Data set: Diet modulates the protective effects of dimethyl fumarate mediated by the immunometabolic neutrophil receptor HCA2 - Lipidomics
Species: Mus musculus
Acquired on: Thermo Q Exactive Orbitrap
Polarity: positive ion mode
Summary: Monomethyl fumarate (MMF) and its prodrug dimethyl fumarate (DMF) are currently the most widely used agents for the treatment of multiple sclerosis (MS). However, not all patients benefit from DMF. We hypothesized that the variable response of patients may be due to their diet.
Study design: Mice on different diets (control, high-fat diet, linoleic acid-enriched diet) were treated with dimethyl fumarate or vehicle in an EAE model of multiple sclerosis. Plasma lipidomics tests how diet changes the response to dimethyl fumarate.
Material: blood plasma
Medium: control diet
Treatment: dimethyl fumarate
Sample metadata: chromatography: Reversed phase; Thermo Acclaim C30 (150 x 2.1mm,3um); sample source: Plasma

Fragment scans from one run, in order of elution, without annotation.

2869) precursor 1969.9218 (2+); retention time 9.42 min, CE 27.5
dominant (> 30 %): 597.4883, 623.4999, 624.5110, 721.4818, 747.4921, 748.4990, 780.5524, 806.5706, 807.5731 | intermediate (5–30 %): 283.1144, 289.6169, 304.6024, 309.7028, 383.8900, 500.3065, 575.5038, 598.4885, 601.5285, 722.4907, 745.9459, 781.5629, 824.9647, 1310.6931, 1585.5363, 2476.6182

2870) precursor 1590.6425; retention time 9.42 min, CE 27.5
dominant (> 30 %): 146.9821, 184.0738, 623.5033, 747.4941, 806.5696 | intermediate (5–30 %): 198.0892, 597.4886, 601.5181, 624.5078, 721.4818 | minor (≤ 5 %): 125.0000, 288.0712, 353.5823, 465.2388, 575.5103, 598.4913, 599.5103, 621.4902, 622.4912, 649.5229, 748.4958, 780.5550, 781.5590, 807.5760, 1065.8503, 1503.8212

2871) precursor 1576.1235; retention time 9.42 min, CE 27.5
dominant (> 30 %): 146.9822, 184.0737, 597.4901, 623.5031 | intermediate (5–30 %): 131.6646, 142.1381, 158.9816, 185.0771, 193.6655, 198.0900, 210.8121, 213.2244, 269.4409, 462.3481, 624.5040, 635.5027, 721.4808, 747.4972, 780.5546 | minor (≤ 5 %): 115.4216

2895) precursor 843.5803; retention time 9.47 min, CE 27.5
dominant (> 30 %): 146.9822, 184.0739 | intermediate (5–30 %): 86.0967, 91.9499, 185.0775, 570.5497, 592.5311, 660.5075, 716.5255, 775.5991

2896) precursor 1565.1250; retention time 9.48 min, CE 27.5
dominant (> 30 %): 184.0739 | intermediate (5–30 %): 146.9822, 185.0775, 198.0894, 592.5338, 597.4866, 598.4908, 623.5012, 624.5096, 721.4877 | minor (≤ 5 %): 124.9999, 570.5513, 575.5074, 601.5200, 716.5252, 722.4812, 747.5001, 748.4937, 775.6043, 776.6107, 780.5602, 781.5558, 806.5716, 807.5800

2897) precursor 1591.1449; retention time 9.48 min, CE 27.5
dominant (> 30 %): 146.9823, 184.0739 | intermediate (5–30 %): 185.0779, 198.0899, 398.3831, 438.3613, 592.5363, 597.4922, 601.5203, 623.5001, 624.5111, 649.5239, 716.5233, 747.5024, 748.5055, 773.5179, 806.5750, 807.5780, 832.5893 | minor (≤ 5 %): 113.0638, 124.9999, 131.0396, 137.0609, 148.2354, 202.2276, 219.0833, 232.6259, 316.3582

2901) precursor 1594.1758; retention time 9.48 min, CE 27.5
dominant (> 30 %): 184.0740 | intermediate (5–30 %): 146.9818 | minor (≤ 5 %): 124.9997, 185.0768, 198.0891, 592.5289, 597.4908, 623.5071, 843.7479, 885.2463

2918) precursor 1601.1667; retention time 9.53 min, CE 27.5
dominant (> 30 %): 184.0739 | intermediate (5–30 %): 185.0770 | minor (≤ 5 %): 147.8477, 151.5918, 172.8098, 185.8759, 194.3079, 228.8420, 512.2119, 704.5302, 1003.8853

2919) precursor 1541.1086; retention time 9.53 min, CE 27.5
dominant (> 30 %): 184.0739 | intermediate (5–30 %): 185.0775, 186.0784 | minor (≤ 5 %): 125.0002

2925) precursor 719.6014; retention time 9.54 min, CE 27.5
dominant (> 30 %): 184.0739 | intermediate (5–30 %): 91.9539, 94.0362, 185.0777, 186.0786, 268.8413, 578.5133 | minor (≤ 5 %): 71.0859, 84.9388, 86.0966, 95.9520, 364.2613

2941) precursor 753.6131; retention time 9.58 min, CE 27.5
dominant (> 30 %): 184.0741 | minor (≤ 5 %): 86.0966

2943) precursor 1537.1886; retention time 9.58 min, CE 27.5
dominant (> 30 %): 184.0740 | minor (≤ 5 %): 125.0002, 753.6170

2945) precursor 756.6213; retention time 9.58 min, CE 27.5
dominant (> 30 %): 184.0739, 185.0775 | intermediate (5–30 %): 186.0783 | minor (≤ 5 %): 86.0967, 187.0821

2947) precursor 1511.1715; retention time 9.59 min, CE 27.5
dominant (> 30 %): 184.0739 | minor (≤ 5 %): 125.0001, 753.6154, 758.5680

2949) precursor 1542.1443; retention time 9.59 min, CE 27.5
dominant (> 30 %): 184.0739 | intermediate (5–30 %): 185.0772 | minor (≤ 5 %): 125.0003

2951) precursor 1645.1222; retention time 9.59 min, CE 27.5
dominant (> 30 %): 184.0739 | minor (≤ 5 %): 124.9995, 185.0770

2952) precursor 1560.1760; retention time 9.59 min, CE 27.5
dominant (> 30 %): 184.0738 | minor (≤ 5 %): 124.9996, 185.0775, 476.2483, 781.0120

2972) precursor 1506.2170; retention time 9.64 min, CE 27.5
dominant (> 30 %): 184.0739 | intermediate (5–30 %): 753.6158 | minor (≤ 5 %): 125.0004

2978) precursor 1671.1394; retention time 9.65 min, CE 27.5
dominant (> 30 %): 184.0739 | minor (≤ 5 %): 125.0001, 185.0773, 784.5847

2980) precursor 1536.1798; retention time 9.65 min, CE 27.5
dominant (> 30 %): 184.0739 | minor (≤ 5 %): 125.0000

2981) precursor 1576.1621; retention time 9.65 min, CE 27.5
dominant (> 30 %): 184.0739 | minor (≤ 5 %): 125.0002, 784.5857, 792.5906

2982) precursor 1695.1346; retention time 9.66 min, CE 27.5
dominant (> 30 %): 184.0739 | intermediate (5–30 %): 146.9819, 623.5083, 624.5036 | minor (≤ 5 %): 125.0003, 601.5283, 748.5092, 806.5751, 807.5750, 808.5946, 1317.6182

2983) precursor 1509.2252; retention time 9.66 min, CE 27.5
dominant (> 30 %): 184.0739 | intermediate (5–30 %): 185.0773, 186.0781 | minor (≤ 5 %): 125.0002, 755.6158

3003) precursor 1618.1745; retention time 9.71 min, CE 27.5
dominant (> 30 %): 184.0739 | minor (≤ 5 %): 124.9997, 185.0772

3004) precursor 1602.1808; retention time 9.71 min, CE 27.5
dominant (> 30 %): 184.0739 | intermediate (5–30 %): 185.0775 | minor (≤ 5 %): 124.9995, 575.5105

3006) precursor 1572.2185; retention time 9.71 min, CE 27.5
dominant (> 30 %): 184.0739 | intermediate (5–30 %): 185.0775 | minor (≤ 5 %): 124.9997, 186.0785, 623.5121

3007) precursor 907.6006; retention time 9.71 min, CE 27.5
dominant (> 30 %): 91.9481, 91.9546 | intermediate (5–30 %): 304.0257, 417.1165, 502.5406

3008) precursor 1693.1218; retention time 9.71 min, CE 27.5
dominant (> 30 %): 146.9818, 623.5011, 747.4964, 806.5732 | intermediate (5–30 %): 184.0738, 259.5007, 268.8089, 322.6485, 536.4354, 590.9863, 601.5228, 606.3239, 822.0132, 1114.0488 | minor (≤ 5 %): 136.9835, 173.8380, 180.4940

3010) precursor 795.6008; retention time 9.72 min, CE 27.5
dominant (> 30 %): 184.0739 | intermediate (5–30 %): 86.0967, 91.9525, 146.9821, 185.0775, 186.0783, 612.5039 | minor (≤ 5 %): 125.0001

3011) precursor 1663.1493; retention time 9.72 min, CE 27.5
dominant (> 30 %): 146.9820, 592.5330, 593.5354, 716.5281, 775.6003 | intermediate (5–30 %): 184.0732, 284.0532, 296.9534, 367.1383, 385.2760, 570.5493, 571.5471, 717.5290, 776.6030, 818.1197, 1626.6560

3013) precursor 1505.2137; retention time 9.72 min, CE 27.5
dominant (> 30 %): 184.0739 | minor (≤ 5 %): 125.0006, 155.6758, 256.0901, 623.9661, 641.9940, 678.7489, 710.0876, 1252.2828, 1464.3182

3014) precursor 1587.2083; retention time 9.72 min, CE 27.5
dominant (> 30 %): 184.0739 | minor (≤ 5 %): 124.9999, 146.9821, 148.0450, 199.6334, 226.4342, 226.6616, 302.9263, 315.0178, 330.9360, 378.0889, 839.5313, 1277.1947

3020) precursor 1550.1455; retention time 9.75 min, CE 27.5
dominant (> 30 %): 184.0739 | minor (≤ 5 %): 185.0772

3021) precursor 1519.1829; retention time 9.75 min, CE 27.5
dominant (> 30 %): 184.0738 | minor (≤ 5 %): 198.0894

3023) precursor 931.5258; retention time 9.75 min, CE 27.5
dominant (> 30 %): 286.9910 | intermediate (5–30 %): 91.9501, 305.0027, 931.5304 | minor (≤ 5 %): 268.9792, 286.9580, 328.0179, 466.1663, 485.2064, 585.7202, 722.0199

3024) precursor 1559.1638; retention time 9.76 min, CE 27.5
dominant (> 30 %): 184.0739 | intermediate (5–30 %): 146.9821, 185.0770, 592.5340, 623.5038, 747.4960, 775.6008, 806.5738 | minor (≤ 5 %): 124.9996, 377.7822, 570.5554, 601.5260, 609.4341, 783.4164, 794.9583, 830.8013, 1325.9083

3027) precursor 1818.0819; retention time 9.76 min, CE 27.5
dominant (> 30 %): 286.9917, 931.5301 | intermediate (5–30 %): 160.5768, 170.8470, 194.0386, 244.0534, 489.9854, 543.5684, 640.5814

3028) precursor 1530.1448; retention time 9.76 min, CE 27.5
dominant (> 30 %): 184.0740 | intermediate (5–30 %): 146.9821 | minor (≤ 5 %): 108.5989, 124.9999, 174.1188, 256.2314, 352.0353, 355.5756, 496.6826, 584.6898, 672.0751, 711.7719, 836.7131, 1043.1333, 1212.6660

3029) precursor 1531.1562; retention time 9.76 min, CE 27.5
dominant (> 30 %): 184.0738 | intermediate (5–30 %): 146.9820 | minor (≤ 5 %): 105.6142, 114.5277, 177.4594, 185.0768, 195.8049, 251.3617, 260.0685, 573.0721, 576.6103, 1274.9650, 1297.6398

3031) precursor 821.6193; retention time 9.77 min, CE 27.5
dominant (> 30 %): 184.0739 | intermediate (5–30 %): 185.0773, 186.0780 | minor (≤ 5 %): 86.0967, 91.9517, 146.9824, 638.5102
